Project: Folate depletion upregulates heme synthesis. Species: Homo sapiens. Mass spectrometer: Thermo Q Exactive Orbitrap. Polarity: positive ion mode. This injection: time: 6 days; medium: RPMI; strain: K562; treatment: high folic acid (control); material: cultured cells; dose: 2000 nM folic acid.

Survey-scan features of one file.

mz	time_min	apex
166.050	2.47	9.6e5
113.107	2.47	7.1e5
205.071	2.47	6.8e5
160.076	2.47	5.5e5
268.139	2.47	5.1e5
244.129	2.47	4.3e5
210.197	2.47	4.3e5
282.082	2.47	3.8e5
370.135	2.47	3.5e5
200.068	2.47	3.3e5
267.119	2.47	3.1e5
408.115	2.47	3.0e5
157.134	2.47	2.9e5
266.066	2.47	2.7e5
209.092	2.47	2.6e5
257.066	2.47	2.6e5
272.295	2.47	2.5e5
308.134	2.47	2.3e5
364.124	2.47	2.3e5
403.135	2.47	2.1e5
172.061	2.51	1.4e6
169.134	2.51	1.3e6
345.166	2.51	1.2e6
319.114	2.51	7.0e5
212.067	2.51	6.7e5
149.071	2.51	5.8e5
181.025	2.51	3.8e5
326.145	2.51	3.7e5
141.102	2.51	3.1e5
329.051	2.51	3.0e5
308.087	2.51	1.8e5
138.092	2.54	1.2e6
310.113	2.54	6.5e5
316.066	2.54	6.2e5
291.071	2.54	6.0e5
263.088	2.54	4.9e5
207.077	2.54	3.9e5
208.072	2.54	3.4e5
138.055	2.54	2.5e5
210.088	2.54	2.0e5
222.040	2.58	1.2e6
394.135	2.58	7.4e5
260.048	2.58	4.8e5
313.067	2.58	4.5e5
358.114	2.58	4.0e5
295.129	2.58	3.4e5
282.118	2.58	3.1e5
309.072	2.58	2.7e5
313.055	2.58	2.5e5
138.019	2.58	2.5e5
832.586	2.58	2.4e5
748.614	2.58	2.1e5
249.060	2.61	1.5e6
273.072	2.61	1.2e6
231.044	2.61	1.1e6
127.045	2.61	1.1e6
244.264	2.61	8.6e5
299.038	2.61	7.2e5
404.155	2.61	7.2e5
271.045	2.61	6.0e5
127.044	2.61	4.6e5
228.196	2.61	4.2e5
229.999	2.61	3.0e5
247.129	2.61	3.0e5
186.040	2.61	2.8e5
205.109	2.61	2.4e5
140.034	2.61	2.1e5
308.134	2.61	1.4e5
231.050	2.65	1.1e6
128.047	2.65	1.1e6
260.113	2.65	1.1e6
140.071	2.65	6.5e5
294.119	2.65	6.3e5
203.066	2.65	5.8e5
323.088	2.65	5.5e5
318.130	2.65	4.9e5
199.024	2.65	4.8e5
178.098	2.65	4.8e5
151.087	2.65	4.3e5
294.082	2.65	4.0e5
366.103	2.65	4.0e5
182.093	2.65	3.9e5
129.066	2.65	3.5e5
243.061	2.65	3.4e5
169.050	2.65	3.1e5
334.077	2.65	3.0e5
402.103	2.65	2.4e5
133.050	2.69	1.5e6
293.106	2.69	1.4e6
173.045	2.69	1.1e6
251.016	2.69	1.1e6
328.066	2.69	1.1e6
185.045	2.69	9.9e5
113.023	2.69	9.6e5
340.124	2.69	9.2e5
291.009	2.69	8.1e5
76.039	2.69	8.0e5
312.092	2.69	7.9e5
285.001	2.69	7.8e5
245.006	2.69	5.7e5
